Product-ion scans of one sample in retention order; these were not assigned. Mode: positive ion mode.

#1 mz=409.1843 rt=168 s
peak_mz      Rel. Int.
=========================
247.1309     2
391.2019     6
392.1911     2
407.1637     3
407.1957     5
409.1832     100

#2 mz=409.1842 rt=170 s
peak_mz      Rel. Int.
=========================
181.0480     3
185.0518     3
191.0693     2
263.0653     3
391.1943     5
409.1840     100

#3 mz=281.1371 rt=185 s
peak_mz      Rel. Int.
=========================
139.0109     12
157.0206     16
167.0702     14
195.0323     39
213.0426     50
231.0551     37
263.1266     21
265.1431     83
279.1213     20
281.1371     100

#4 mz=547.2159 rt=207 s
peak_mz      Rel. Int.
=========================
267.1166     6
267.1575     100
285.1310     10
301.0943     18
305.1367     15
307.1456     8
319.1049     7
337.1303     5
545.2643     9
547.2133     80

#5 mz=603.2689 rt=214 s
peak_mz      Rel. Int.
=========================
227.0600     35
245.0706     39
263.0809     30
415.1643     100
416.1681     21
417.1689     4

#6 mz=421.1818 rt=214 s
peak_mz      Rel. Int.
=========================
173.0606     7
205.0849     9
215.0667     9
233.0765     100
234.0802     12
251.0887     12
337.1611     6
355.1710     6
383.1652     37
384.1698     8

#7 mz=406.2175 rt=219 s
peak_mz      Rel. Int.
=========================
89.0611      6
149.0614     6
233.0745     11
251.0923     11
251.1275     7
388.1815     6
389.1982     15
391.2089     27
406.2178     100

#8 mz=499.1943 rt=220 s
peak_mz      Rel. Int.
=========================
133.0668     1
225.1464     1
259.0974     2
283.1478     2
291.1168     2
292.1243     2
337.1400     3
497.2338     1
497.2686     4
499.1945     100

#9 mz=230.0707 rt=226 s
peak_mz      Rel. Int.
=========================
77.0405      12
105.0348     98
145.0187     13
147.9843     14
149.0609     33
160.9917     100
165.9945     8
179.0020     88
197.0126     59
215.0235     31

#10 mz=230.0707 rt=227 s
peak_mz      Rel. Int.
=========================
77.0409      9
105.0351     100
106.0371     8
145.0181     8
147.9846     12
149.0600     35
160.9920     72
179.0028     66
197.0135     49
215.0238     26

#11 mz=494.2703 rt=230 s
peak_mz      Rel. Int.
=========================
233.0797     7
239.0576     5
251.1633     6
283.1533     8
295.1489     4
295.1897     5
491.2205     5
491.2623     10
492.2559     5
494.2691     100

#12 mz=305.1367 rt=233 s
peak_mz      Rel. Int.
=========================
125.0614     4
135.0901     4
147.0446     4
163.0783     5
169.0190     4
177.1184     4
288.1968     15
305.1366     100

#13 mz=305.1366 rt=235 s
peak_mz      Rel. Int.
=========================
131.0862     3
160.9907     8
161.0993     3
199.0732     3
303.1190     6
305.1364     100

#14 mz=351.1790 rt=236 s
peak_mz      Rel. Int.
=========================
155.0394     65
173.0489     75
191.0602     91
209.0709     34
235.0960     55
307.1429     11
333.2045     15
349.1256     14
349.1979     31
351.1802     100

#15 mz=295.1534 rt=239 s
peak_mz      Rel. Int.
=========================
93.0718      5
160.9951     8
179.0056     7
183.0130     18
201.0205     8
239.0424     11
257.0504     7
293.1347     8
293.1767     5
295.1519     100

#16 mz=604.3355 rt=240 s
peak_mz      Rel. Int.
=========================
237.1098     2
305.1378     4
306.1359     1
321.1702     1
351.2163     2
389.1920     3
391.1722     3
393.1890     2
602.3380     1
604.3353     100

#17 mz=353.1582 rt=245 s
peak_mz      Rel. Int.
=========================
135.0810     4
147.0811     6
159.1177     5
333.2043     4
351.1784     27
351.2147     100
353.1599     34

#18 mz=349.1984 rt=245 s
peak_mz      Rel. Int.
=========================
91.0573      2
135.0830     1
153.0933     2
167.1078     2
183.0984     2
249.1140     2
331.1889     2
333.2088     3
347.1849     5
349.1991     100

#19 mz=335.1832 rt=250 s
peak_mz      Rel. Int.
=========================
163.0778     5
333.1286     4
333.1654     11
335.1833     100

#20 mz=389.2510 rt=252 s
peak_mz      Rel. Int.
=========================
123.0807     2
145.1030     3
161.1329     4
213.1648     2
235.0959     10
355.2617     6
375.2126     3
387.1805     3
389.2518     100

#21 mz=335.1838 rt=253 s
peak_mz      Rel. Int.
=========================
105.0697     4
167.0352     6
167.0710     5
223.0957     5
235.0602     4
271.0848     8
333.1688     14
335.1840     100

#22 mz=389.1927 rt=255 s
peak_mz      Rel. Int.
=========================
111.0821     15
217.0814     23
235.0939     18
251.1239     71
277.1071     16
371.1833     17
373.2037     36
387.1444     21
387.2332     45
389.1913     100

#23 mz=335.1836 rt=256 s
peak_mz      Rel. Int.
=========================
255.3050     1
331.2240     1
333.1672     4
335.1833     100

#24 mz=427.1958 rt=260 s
peak_mz      Rel. Int.
=========================
99.0448      6
147.0843     10
209.0808     15
245.0696     7
265.1065     7
273.1003     8
291.1127     6
424.2248     6
425.2146     100
427.1966     87

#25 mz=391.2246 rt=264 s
peak_mz      Rel. Int.
=========================
93.0751      19
111.0812     18
125.0958     18
131.0853     21
171.1013     20
233.0779     70
249.1097     25
277.1415     20
373.1949     23
389.1929     100

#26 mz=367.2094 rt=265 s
peak_mz      Rel. Int.
=========================
93.0754      5
133.1030     4
163.0736     8
163.1119     4
303.1504     3
349.1986     4
365.1335     6
365.1935     18
365.2296     7
367.2093     100

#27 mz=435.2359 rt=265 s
peak_mz      Rel. Int.
=========================
109.0654     5
125.0999     7
178.9997     5
235.0949     6
249.1460     5
261.1167     6
293.1402     6
433.2218     23
433.2524     27
435.2366     100

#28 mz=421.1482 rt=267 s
peak_mz      Rel. Int.
=========================
147.0451     5
149.0592     3
163.0739     3
229.0663     4
237.1140     3
293.0734     3
305.1376     4
419.2123     15
419.2411     37
421.1477     100

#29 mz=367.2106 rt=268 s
peak_mz      Rel. Int.
=========================
121.0660     5
123.1167     3
167.1071     5
237.1113     3
347.1930     4
349.2011     6
365.1416     4
365.1931     22
365.2306     15
367.2107     100

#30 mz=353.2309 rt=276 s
peak_mz      Rel. Int.
=========================
105.0348     5
160.9908     14
179.0028     14
197.0147     6
215.0234     4
295.0896     7
335.2138     4
351.1792     12
351.2154     17
353.2321     100

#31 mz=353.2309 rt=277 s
peak_mz      Rel. Int.
=========================
105.0358     6
160.9906     14
167.1051     6
179.0007     13
197.0161     17
215.0267     6
235.1317     6
351.1799     18
351.2159     33
353.2298     100

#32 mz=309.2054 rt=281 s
peak_mz      Rel. Int.
=========================
109.0686     6
111.0806     8
121.1062     8
123.0797     6
135.0789     8
149.0193     6
149.0980     6
161.0948     7
307.1833     11
309.2046     100

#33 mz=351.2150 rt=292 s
peak_mz      Rel. Int.
=========================
81.0745      5
119.0871     6
205.0843     5
209.1118     5
349.1981     53
351.2140     100

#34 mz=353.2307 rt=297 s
peak_mz      Rel. Int.
=========================
147.1200     5
175.1136     6
217.0760     5
221.1565     5
281.1730     5
351.2125     41
353.2311     100

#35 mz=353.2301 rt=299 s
peak_mz      Rel. Int.
=========================
133.1031     7
145.1026     5
351.2148     100
353.2298     16

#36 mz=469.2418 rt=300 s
peak_mz      Rel. Int.
=========================
125.0624     3
211.0940     3
281.1343     3
451.2411     5
466.2443     3
467.2612     9
467.2963     6
469.2391     100

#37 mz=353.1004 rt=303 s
peak_mz      Rel. Int.
=========================
107.0863     2
121.0288     2
194.9991     2
211.1037     2
351.2115     6
353.0998     100

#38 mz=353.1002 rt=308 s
peak_mz      Rel. Int.
=========================
107.0859     6
111.0821     5
351.2217     13
353.1010     100

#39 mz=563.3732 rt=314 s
peak_mz      Rel. Int.
=========================
141.0928     17
171.1002     15
227.1310     14
261.1152     14
337.1060     23
375.4359     18
379.1968     14
447.2804     23
560.3361     15
561.3326     100

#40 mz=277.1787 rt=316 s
peak_mz      Rel. Int.
=========================
67.0556      6
81.0666      6
93.0717      6
95.0869      6
107.0880     7
131.0866     5
153.0262     5
275.2770     9
277.1778     100

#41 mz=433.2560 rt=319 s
peak_mz      Rel. Int.
=========================
149.0982     3
161.0965     4
217.0791     4
233.1133     6
335.1817     3
349.1154     7
377.2233     3
431.2037     6
431.2431     12
433.2568     100

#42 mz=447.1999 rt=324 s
peak_mz      Rel. Int.
=========================
109.0631     4
163.0746     3
209.1174     3
291.1901     3
325.1660     3
353.2014     4
387.2097     4
445.2239     13
445.3141     6
447.1983     100

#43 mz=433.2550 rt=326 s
peak_mz      Rel. Int.
=========================
119.0874     6
217.0786     4
226.1164     4
377.1972     4
431.2363     23
431.2932     4
433.2569     100

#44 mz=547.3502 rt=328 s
peak_mz      Rel. Int.
=========================
125.0970     51
153.0913     20
171.1052     81
227.1307     39
279.1577     23
307.0953     39
359.2460     31
387.2378     28
545.2701     23
545.3488     100

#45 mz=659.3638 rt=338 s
peak_mz      Rel. Int.
=========================
171.1043     18
227.1290     100
228.1314     18
243.0364     19
245.1439     18
261.0442     21
413.1251     27
469.1561     58
470.1540     16
475.1552     17

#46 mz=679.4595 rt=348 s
peak_mz      Rel. Int.
=========================
365.2261     3
367.2031     4
437.2050     3
438.2099     2
491.2234     4
637.3482     3
676.3747     2
677.3165     2
677.4385     8
679.4582     100

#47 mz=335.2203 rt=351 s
peak_mz      Rel. Int.
=========================
149.0609     31
333.2071     100
335.2200     73

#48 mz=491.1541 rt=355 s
peak_mz      Rel. Int.
=========================
105.0348     68
149.0608     100
160.9922     16
179.0026     14
267.0549     13
334.0969     97
335.0989     11
371.0812     24
475.1071     56
476.1112     15

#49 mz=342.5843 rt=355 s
peak_mz      Rel. Int.
=========================
105.0348     100
106.0378     10
149.0607     71
150.0647     14
194.9753     11
212.9869     15
220.9896     9
238.9990     12
265.0170     9
283.0260     11

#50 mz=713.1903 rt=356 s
peak_mz      Rel. Int.
=========================
337.1047     98
338.1089     19
339.2513     19
355.2156     22
361.2332     84
362.2363     13
373.2274     56
399.0763     100
400.0777     26
417.0894     25

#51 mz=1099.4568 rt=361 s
peak_mz      Rel. Int.
=========================
337.1045     5
477.2665     3
859.3730     3
919.3803     3
979.4190     6
980.4278     3
1039.4315    20
1040.4354    16
1041.4409    4
1099.4528    100

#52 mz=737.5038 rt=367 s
peak_mz      Rel. Int.
=========================
227.1252     2
337.1049     3
353.2000     2
423.2852     2
429.1587     2
734.3138     3
735.4026     4
735.5007     3
737.5001     100

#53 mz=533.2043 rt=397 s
peak_mz      Rel. Int.
=========================
105.0355     75
149.0616     16
163.0775     100
301.1123     16
362.1304     30
381.1044     27
399.1134     26
503.1413     55
504.1450     18
521.1508     15

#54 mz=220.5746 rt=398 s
peak_mz      Rel. Int.
=========================
77.0411      17
105.0350     100
106.0382     7
147.9885     7
160.9931     47
165.9931     8
179.0030     49
197.0113     23
212.9864     6
215.0260     9

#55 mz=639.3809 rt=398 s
peak_mz      Rel. Int.
=========================
89.0629      3
133.0881     5
163.0770     3
177.1157     3
184.0755     8
247.2114     3
343.2242     3
637.3762     7
637.7056     9
639.3778     100

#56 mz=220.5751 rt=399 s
peak_mz      Rel. Int.
=========================
77.0413      15
105.0356     100
106.0406     12
150.9861     8
160.9932     69
161.9981     8
165.9955     9
179.0034     61
197.0146     47
215.0262     15

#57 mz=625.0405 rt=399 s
peak_mz      Rel. Int.
=========================
477.9931     4
540.0103     11
622.0333     100
623.0366     20
625.0382     9

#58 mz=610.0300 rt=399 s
peak_mz      Rel. Int.
=========================
89.0631      4
121.0663     4
133.0872     9
144.0775     4
163.0769     5
177.1142     4
247.2060     3
608.0199     14
608.3572     16
610.0272     100

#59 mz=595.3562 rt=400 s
peak_mz      Rel. Int.
=========================
89.0616      3
121.0669     3
133.0882     4
144.0788     2
177.1138     3
247.2085     3
592.4146     4
593.3482     13
593.6824     10
595.3515     100

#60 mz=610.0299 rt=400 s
peak_mz      Rel. Int.
=========================
121.0673     2
133.0883     3
166.0932     1
177.1142     2
365.1386     2
451.2327     2
607.4376     2
608.0199     9
608.3547     7
610.0273     100

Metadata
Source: Homo sapiens
MS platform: maXis
Study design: Pregnant participants took a probiotic supplement intended to promote a vaginal microbiome associated with lower risk of spontaneous preterm birth. Vaginal swabs, rectal swabs and urine were collected before and after supplementation and profiled by untargeted LC-MS/MS.
Preparation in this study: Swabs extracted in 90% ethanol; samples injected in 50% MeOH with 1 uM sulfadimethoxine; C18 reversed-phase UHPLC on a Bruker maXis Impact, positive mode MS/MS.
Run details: treatment: before probiotic supplement; clinical group: pregnant; method: C18 RP-UHPLC, positive, Bruker maXis Impact; material: rectal swab
Data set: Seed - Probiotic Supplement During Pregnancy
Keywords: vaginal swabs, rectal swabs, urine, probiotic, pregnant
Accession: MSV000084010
